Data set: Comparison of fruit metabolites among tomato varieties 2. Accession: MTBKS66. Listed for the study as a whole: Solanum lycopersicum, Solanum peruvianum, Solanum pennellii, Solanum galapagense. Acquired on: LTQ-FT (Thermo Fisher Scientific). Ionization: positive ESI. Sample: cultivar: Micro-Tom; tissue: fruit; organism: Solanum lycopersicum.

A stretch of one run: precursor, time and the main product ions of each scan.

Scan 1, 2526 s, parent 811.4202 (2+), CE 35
(666.1605, 11)
(680.2193, 54)
(680.9994, 16)
(722.7659, 13)
(736.7886, 100)
(737.4601, 36)
(788.3216, 16)
(793.5960, 12)
(1164.4878, 9)
(1165.5291, 21)

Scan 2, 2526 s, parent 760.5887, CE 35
(478.1545, 2)
(496.4053, 9)
(497.1762, 4)
(504.4545, 6)
(547.2130, 4)
(575.4016, 100)
(619.3093, 5)
(620.6512, 4)
(676.4985, 3)
(742.4006, 6)

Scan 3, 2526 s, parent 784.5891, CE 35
(387.3235, 17)
(502.3339, 22)
(504.5919, 22)
(522.2274, 32)
(599.4672, 52)
(643.4857, 100)
(668.5143, 12)
(686.4352, 12)
(765.7928, 23)
(766.6838, 10)

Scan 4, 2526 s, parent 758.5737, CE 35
(478.2740, 60)
(496.3819, 92)
(502.3372, 22)
(520.4526, 55)
(575.0827, 40)
(617.5293, 37)
(622.4964, 23)
(716.5472, 25)
(733.1614, 30)
(740.4505, 100)

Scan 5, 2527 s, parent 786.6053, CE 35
(451.1862, 13)
(463.2739, 9)
(504.5605, 30)
(522.6608, 26)
(553.7059, 86)
(555.0714, 20)
(601.4561, 46)
(624.2700, 15)
(674.3017, 9)
(768.3115, 100)

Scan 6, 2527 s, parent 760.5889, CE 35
(477.1976, 3)
(478.4003, 6)
(496.1138, 5)
(504.2868, 4)
(522.1432, 2)
(575.4645, 100)
(619.7197, 5)
(711.7512, 2)
(735.4012, 3)
(742.4659, 15)

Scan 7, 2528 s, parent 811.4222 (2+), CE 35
(666.4622, 8)
(679.8109, 9)
(680.4842, 44)
(723.0120, 8)
(736.9439, 100)
(788.4445, 19)
(793.6052, 8)
(1164.5024, 7)
(1165.5238, 15)
(1222.4562, 7)

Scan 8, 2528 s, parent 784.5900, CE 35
(387.2880, 27)
(411.1770, 10)
(502.2150, 20)
(504.4193, 12)
(522.3498, 20)
(553.3367, 23)
(599.3445, 68)
(643.3506, 100)
(666.7198, 14)
(766.4815, 30)

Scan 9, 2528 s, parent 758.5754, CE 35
(502.3314, 100)
(529.6888, 23)
(573.4501, 28)
(575.4367, 20)
(617.5127, 20)
(660.4036, 26)
(681.3276, 28)
(740.1749, 60)
(740.8792, 20)
(749.6008, 23)

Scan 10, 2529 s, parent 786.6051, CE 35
(504.3082, 16)
(506.7554, 15)
(522.4252, 19)
(553.6245, 95)
(561.5043, 12)
(601.6136, 27)
(627.2923, 19)
(645.3528, 26)
(750.2317, 17)
(768.3122, 100)

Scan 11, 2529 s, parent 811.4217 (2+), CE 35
(666.1995, 13)
(680.2331, 47)
(680.9533, 17)
(722.8042, 11)
(736.7576, 100)
(737.4771, 34)
(788.2869, 20)
(1164.7307, 12)
(1165.5864, 17)
(1222.4746, 11)

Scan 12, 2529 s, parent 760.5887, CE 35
(478.3985, 5)
(496.4636, 8)
(504.5006, 5)
(575.3746, 100)
(617.5862, 5)
(619.6032, 7)
(622.8021, 4)
(644.1974, 4)
(662.3954, 4)
(724.5908, 3)

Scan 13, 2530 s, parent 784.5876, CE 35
(387.3143, 35)
(502.2318, 13)
(504.2510, 34)
(543.3046, 9)
(599.5066, 24)
(643.3442, 100)
(672.5648, 9)
(704.7969, 8)
(724.2958, 9)
(766.2296, 19)

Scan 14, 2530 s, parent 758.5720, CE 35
(417.4829, 12)
(482.3438, 14)
(496.5353, 52)
(502.4427, 30)
(519.3159, 17)
(573.5361, 23)
(617.4754, 100)
(660.3026, 20)
(722.3470, 14)
(740.3369, 41)

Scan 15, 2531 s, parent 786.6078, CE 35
(503.4370, 12)
(504.4620, 72)
(506.5740, 15)
(522.2904, 18)
(553.6273, 100)
(601.5156, 54)
(624.4901, 9)
(627.2095, 16)
(645.3420, 23)
(768.2969, 74)

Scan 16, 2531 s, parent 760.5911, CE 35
(496.4909, 15)
(504.3489, 18)
(521.9943, 4)
(575.3569, 100)
(591.7312, 8)
(618.8369, 11)
(619.4590, 11)
(662.3415, 8)
(703.4423, 8)
(742.2519, 15)

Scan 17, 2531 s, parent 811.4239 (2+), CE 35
(666.2325, 14)
(680.2523, 51)
(680.9565, 18)
(722.7714, 11)
(736.7714, 100)
(737.4092, 27)
(788.4129, 23)
(793.5841, 8)
(1066.4722, 9)
(1165.5303, 19)

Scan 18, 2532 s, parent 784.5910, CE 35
(387.3749, 30)
(408.4860, 7)
(502.4686, 27)
(504.3995, 35)
(522.3235, 22)
(545.9430, 8)
(599.4295, 68)
(643.4178, 100)
(686.6176, 23)
(766.3687, 11)

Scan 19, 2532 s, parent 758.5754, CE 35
(437.4084, 31)
(496.3533, 100)
(502.3192, 73)
(566.3360, 33)
(575.6568, 23)
(603.1755, 35)
(617.3365, 45)
(660.4583, 26)
(669.3002, 27)
(740.2634, 61)

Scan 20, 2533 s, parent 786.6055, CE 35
(504.4232, 41)
(522.0502, 22)
(524.6957, 15)
(553.4224, 32)
(554.1349, 20)
(601.5005, 53)
(627.4103, 22)
(645.5204, 11)
(750.4766, 10)
(768.2585, 100)

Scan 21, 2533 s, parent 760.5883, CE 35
(496.3777, 10)
(504.3314, 13)
(522.3742, 6)
(547.0014, 5)
(575.3687, 100)
(619.5448, 8)
(662.3676, 12)
(701.4940, 6)
(742.1675, 9)
(743.3761, 6)

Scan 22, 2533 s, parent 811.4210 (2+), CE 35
(666.5164, 13)
(680.2025, 59)
(680.9838, 20)
(722.7709, 16)
(736.7482, 100)
(737.4132, 40)
(788.4959, 27)
(793.9545, 10)
(1164.5359, 12)
(1165.5210, 18)

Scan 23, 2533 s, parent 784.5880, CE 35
(387.2366, 30)
(502.3691, 24)
(504.2178, 30)
(520.3294, 21)
(522.2714, 20)
(554.0014, 26)
(589.8254, 14)
(643.4026, 100)
(748.3554, 22)
(766.4751, 52)

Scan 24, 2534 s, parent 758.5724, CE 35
(478.3900, 74)
(496.2231, 44)
(502.3831, 90)
(517.3002, 19)
(573.5385, 100)
(581.8592, 20)
(617.3625, 52)
(716.3133, 19)
(725.8982, 40)
(740.3536, 38)

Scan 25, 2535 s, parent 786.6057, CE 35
(502.2653, 11)
(522.3433, 11)
(553.7278, 47)
(575.1839, 13)
(601.5087, 28)
(627.4662, 22)
(645.4053, 19)
(671.3555, 14)
(679.8128, 8)
(768.2940, 100)

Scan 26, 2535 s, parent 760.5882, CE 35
(496.2548, 14)
(504.2114, 11)
(547.2145, 5)
(575.4859, 100)
(580.5712, 6)
(617.4562, 5)
(619.3043, 17)
(662.3227, 8)
(741.5502, 7)
(742.5881, 7)

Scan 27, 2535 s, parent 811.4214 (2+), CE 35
(666.4060, 18)
(680.2390, 56)
(680.9674, 16)
(722.7786, 13)
(736.7635, 100)
(737.5269, 31)
(788.4977, 23)
(1066.3818, 9)
(1165.5504, 16)
(1222.4753, 9)

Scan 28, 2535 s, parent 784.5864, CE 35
(387.4681, 40)
(502.3859, 22)
(520.2552, 25)
(522.3212, 16)
(548.4758, 19)
(573.2151, 22)
(599.5087, 97)
(643.3304, 100)
(668.3994, 39)
(766.0323, 18)

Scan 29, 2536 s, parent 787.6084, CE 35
(388.1339, 17)
(502.7289, 20)
(525.1400, 25)
(553.9075, 65)
(602.5551, 71)
(646.4083, 47)
(675.5374, 20)
(690.6744, 17)
(741.6423, 25)
(769.3037, 100)

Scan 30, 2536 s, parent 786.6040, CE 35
(504.4936, 35)
(522.2327, 26)
(523.7244, 8)
(553.7996, 100)
(601.2477, 27)
(627.4195, 21)
(630.5684, 9)
(645.5636, 21)
(750.6138, 12)
(768.3591, 75)

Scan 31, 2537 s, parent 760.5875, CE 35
(299.0076, 4)
(496.4291, 7)
(504.2466, 6)
(504.8637, 4)
(548.6584, 5)
(575.4072, 100)
(618.6604, 3)
(632.6087, 3)
(660.1111, 3)
(742.5394, 5)

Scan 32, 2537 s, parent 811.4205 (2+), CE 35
(666.2092, 15)
(680.2043, 53)
(681.0186, 14)
(722.7459, 16)
(736.7358, 100)
(737.4459, 25)
(788.5676, 22)
(793.5826, 8)
(1164.4392, 12)
(1165.5341, 21)

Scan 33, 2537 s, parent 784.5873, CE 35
(387.4510, 43)
(502.5257, 13)
(504.4268, 30)
(520.5369, 25)
(522.4550, 24)
(553.3258, 24)
(573.2973, 29)
(599.3351, 35)
(643.5042, 100)
(766.4464, 15)

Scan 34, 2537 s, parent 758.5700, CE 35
(478.3508, 43)
(496.5005, 29)
(502.2576, 51)
(504.2189, 22)
(573.1331, 41)
(640.4987, 26)
(669.5140, 24)
(697.3976, 22)
(733.2324, 26)
(740.4954, 100)

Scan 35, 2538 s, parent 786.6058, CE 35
(292.3041, 8)
(504.5847, 50)
(553.4487, 97)
(554.3592, 28)
(601.4476, 43)
(624.3568, 15)
(645.4090, 48)
(688.1893, 11)
(741.3963, 9)
(768.2866, 100)

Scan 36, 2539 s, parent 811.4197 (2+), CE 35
(666.4608, 12)
(679.8081, 12)
(680.4943, 47)
(722.9282, 15)
(736.2631, 24)
(736.9921, 100)
(788.2988, 18)
(1164.4390, 11)
(1165.5134, 17)
(1222.5500, 8)

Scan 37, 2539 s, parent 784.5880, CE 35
(387.3135, 20)
(501.3508, 24)
(502.3764, 24)
(520.3970, 30)
(573.2287, 27)
(599.3293, 54)
(643.4682, 100)
(666.4551, 19)
(668.6179, 18)
(766.4158, 37)

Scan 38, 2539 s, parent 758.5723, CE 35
(261.0899, 17)
(478.3184, 28)
(496.3349, 100)
(502.3536, 27)
(617.6912, 13)
(637.4531, 24)
(651.2490, 21)
(668.3742, 17)
(669.1292, 65)
(740.4641, 34)

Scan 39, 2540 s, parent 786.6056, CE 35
(503.2430, 12)
(504.3873, 59)
(522.2502, 20)
(548.8173, 21)
(553.6302, 100)
(554.5083, 32)
(601.6219, 46)
(645.7130, 13)
(727.2197, 14)
(768.1744, 73)

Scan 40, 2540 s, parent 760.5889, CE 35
(219.8595, 5)
(478.3253, 6)
(496.4368, 5)
(498.5840, 5)
(504.3606, 17)
(522.2921, 7)
(575.5024, 100)
(669.2270, 5)
(736.2599, 5)
(742.3373, 10)

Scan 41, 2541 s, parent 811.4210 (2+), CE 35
(666.2211, 11)
(680.1730, 38)
(680.9698, 11)
(722.7838, 10)
(736.9185, 100)
(788.3090, 14)
(793.6075, 10)
(1066.4103, 7)
(1164.5314, 8)
(1165.5509, 15)

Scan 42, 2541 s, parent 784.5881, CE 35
(387.3884, 27)
(502.2778, 16)
(504.3757, 19)
(520.3926, 16)
(555.3552, 36)
(559.1901, 20)
(599.4958, 32)
(643.6816, 100)
(686.2670, 13)
(756.7369, 14)

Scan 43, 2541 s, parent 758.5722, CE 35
(478.3962, 21)
(483.8312, 22)
(496.3492, 18)
(502.2595, 28)
(551.3232, 16)
(573.4827, 26)
(619.4965, 19)
(668.2228, 23)
(669.2628, 86)
(740.3425, 100)

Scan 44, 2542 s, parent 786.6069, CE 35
(502.3856, 20)
(503.8618, 26)
(504.4648, 41)
(522.2239, 33)
(553.9947, 100)
(578.7892, 13)
(601.3532, 38)
(645.5043, 72)
(743.0903, 14)
(768.3384, 86)

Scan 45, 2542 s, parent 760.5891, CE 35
(476.5483, 3)
(478.4991, 3)
(496.4467, 10)
(504.5991, 7)
(530.2280, 3)
(575.4688, 100)
(619.4193, 7)
(670.4648, 4)
(732.6968, 6)
(742.4089, 5)

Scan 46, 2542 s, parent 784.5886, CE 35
(387.3188, 28)
(477.3568, 27)
(504.2750, 18)
(553.5317, 27)
(573.4606, 30)
(599.5239, 100)
(622.8499, 19)
(643.2861, 78)
(741.2345, 16)
(766.2147, 27)

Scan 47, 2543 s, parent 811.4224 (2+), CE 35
(666.2079, 11)
(680.2365, 34)
(680.9200, 18)
(722.7342, 8)
(736.9244, 100)
(788.3168, 12)
(789.0202, 7)
(793.7795, 10)
(1165.5023, 14)
(1222.5217, 7)

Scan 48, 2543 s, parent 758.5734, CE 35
(313.2761, 16)
(496.5353, 39)
(502.4166, 24)
(617.4286, 19)
(637.3608, 78)
(651.2866, 24)
(668.5516, 39)
(669.3730, 98)
(736.7996, 17)
(740.2888, 100)

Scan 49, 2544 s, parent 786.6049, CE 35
(447.8502, 13)
(504.2570, 64)
(543.3974, 16)
(553.6668, 100)
(554.6181, 26)
(601.4026, 46)
(644.8589, 20)
(645.6978, 15)
(768.2800, 45)
(768.9203, 19)

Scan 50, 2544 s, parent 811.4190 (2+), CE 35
(666.4009, 12)
(680.3713, 48)
(722.8535, 9)
(736.9129, 100)
(788.4985, 14)
(793.9920, 6)
(1066.4703, 7)
(1164.5682, 7)
(1165.5093, 14)
(1222.6506, 6)

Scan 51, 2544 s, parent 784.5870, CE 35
(387.0596, 18)
(504.3484, 20)
(542.3994, 21)
(573.4589, 12)
(599.4310, 55)
(643.4010, 100)
(666.5612, 17)
(686.3469, 16)
(725.3151, 15)
(766.5637, 23)

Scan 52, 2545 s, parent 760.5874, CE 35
(431.3299, 4)
(496.3567, 11)
(504.4686, 7)
(575.4145, 100)
(577.4736, 4)
(619.3201, 8)
(662.4116, 10)
(671.3563, 14)
(735.3661, 6)
(742.4967, 10)

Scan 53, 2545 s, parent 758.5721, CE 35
(413.2395, 16)
(496.3588, 21)
(502.3334, 16)
(636.0906, 18)
(637.3501, 65)
(651.3336, 27)
(668.5938, 34)
(669.4294, 100)
(723.3768, 26)
(740.1584, 77)

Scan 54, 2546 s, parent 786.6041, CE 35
(502.4518, 27)
(522.4843, 26)
(553.5318, 100)
(554.4412, 55)
(600.5427, 20)
(601.3707, 19)
(603.5753, 15)
(645.4652, 37)
(768.3815, 89)
(769.0277, 17)

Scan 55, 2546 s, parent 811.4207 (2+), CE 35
(666.6488, 14)
(679.7573, 9)
(680.3793, 33)
(680.9821, 15)
(723.0206, 15)
(736.9326, 100)
(788.5621, 19)
(793.6734, 9)
(1065.5510, 7)
(1165.5498, 18)

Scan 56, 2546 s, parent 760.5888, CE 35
(293.1730, 4)
(478.4058, 4)
(496.3663, 9)
(504.3517, 6)
(575.4803, 100)
(619.4037, 9)
(671.3893, 10)
(697.9682, 4)
(735.6246, 6)
(742.2896, 21)

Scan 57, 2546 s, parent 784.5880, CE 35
(387.3967, 25)
(487.4692, 14)
(501.0637, 15)
(504.3021, 51)
(599.5386, 83)
(601.5522, 14)
(642.4471, 25)
(643.5723, 100)
(742.9959, 20)
(766.4265, 33)

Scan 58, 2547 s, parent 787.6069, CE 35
(306.3279, 30)
(478.4398, 34)
(504.3992, 37)
(505.4207, 64)
(522.5423, 36)
(523.5685, 49)
(553.9395, 100)
(602.5410, 81)
(646.4606, 94)
(769.0761, 91)

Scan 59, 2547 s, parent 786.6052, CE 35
(320.1627, 9)
(502.5233, 14)
(504.3960, 50)
(521.9300, 27)
(553.8685, 100)
(601.5399, 42)
(645.3228, 47)
(673.3027, 12)
(740.4100, 9)
(768.4257, 17)

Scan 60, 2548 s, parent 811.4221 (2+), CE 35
(666.2180, 11)
(680.2621, 55)
(680.9741, 17)
(723.0219, 16)
(736.7558, 100)
(737.4291, 30)
(788.7205, 24)
(793.6112, 10)
(1066.5164, 8)
(1165.5288, 18)
